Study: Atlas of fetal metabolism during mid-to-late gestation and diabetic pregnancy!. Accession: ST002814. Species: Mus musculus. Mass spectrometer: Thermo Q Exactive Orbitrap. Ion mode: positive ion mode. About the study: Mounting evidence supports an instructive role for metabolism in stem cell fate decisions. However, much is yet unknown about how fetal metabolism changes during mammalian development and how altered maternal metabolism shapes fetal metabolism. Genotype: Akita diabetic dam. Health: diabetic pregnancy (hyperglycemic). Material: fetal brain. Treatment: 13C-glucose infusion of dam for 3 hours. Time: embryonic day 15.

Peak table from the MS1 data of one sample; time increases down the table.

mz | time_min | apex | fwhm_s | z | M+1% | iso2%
142.0261 | 25.70 | 4.0e3 | 75 | - | - | -
212.1179 | 25.76 | 7.6e3 | 58 | - | - | -
157.1332 | 25.76 | 3.9e3 | 105 | - | - | -
212.1262 | 25.87 | 2.1e4 | 54 | - | - | -
196.1174 | 25.87 | 4.1e3 | 205 | - | - | -
171.0540 | 25.94 | 1.2e4 | 43 | - | - | -
170.0809 | 25.94 | 4.2e3 | 155 | - | - | -
202.2159 | 26.00 | 2.1e4 | 43 | - | - | -
490.9784 | 26.00 | 5.6e3 | 36 | - | - | -
242.2830 | 26.00 | 4.1e3 | 39 | - | - | -
254.1490 | 26.12 | 4.4e3 | 165 | - | - | -
194.1285 | 26.12 | 4.3e3 | 107 | - | - | -
212.1299 | 26.18 | 2.2e4 | 18 | - | - | -
171.1374 | 26.18 | 1.8e4 | 162 | - | - | -
280.1532 | 26.18 | 4.3e3 | 122 | - | - | -
228.2678 | 26.23 | 7.8e3 | 82 | - | - | -
171.1199 | 26.23 | 7.5e3 | 104 | - | - | -
239.2364 | 26.23 | 5.3e3 | 191 | - | - | -
268.1027 | 26.23 | 4.7e3 | 50 | - | - | -
188.0913 | 26.23 | 4.2e3 | 154 | - | - | -
141.0655 | 26.23 | 4.0e3 | 43 | - | - | -
134.0806 | 26.23 | 4.0e3 | 135 | - | - | -
212.1755 | 26.29 | 5.0e4 | 32 | - | - | -
171.1711 | 26.29 | 1.5e4 | 40 | - | - | -
230.1299 | 26.29 | 3.9e3 | 18 | - | - | -
410.1828 | 26.35 | 4.1e3 | 36 | - | - | -
213.1950 | 26.41 | 5.1e3 | 53 | - | - | -
209.1529 | 26.41 | 4.3e3 | 177 | - | - | -
241.1438 | 26.41 | 4.2e3 | 211 | - | - | -
171.0521 | 26.47 | 1.0e4 | 120 | - | - | -
122.0811 | 26.47 | 4.2e3 | 75 | - | - | -
116.1070 | 26.47 | 3.9e3 | 179 | - | - | -
212.0146 | 26.53 | 3.8e4 | 39 | - | - | -
200.2366 | 26.53 | 7.2e3 | 121 | - | - | -
104.0593 | 26.53 | 5.0e3 | 50 | - | - | -
157.1332 | 26.53 | 4.1e3 | 18 | - | - | -
212.1781 | 26.65 | 4.3e4 | 25 | - | - | -
171.1733 | 26.65 | 1.1e4 | 21 | - | - | -
326.2061 | 26.65 | 4.2e3 | 17 | - | - | -
138.0910 | 26.65 | 4.0e3 | 212 | - | - | -
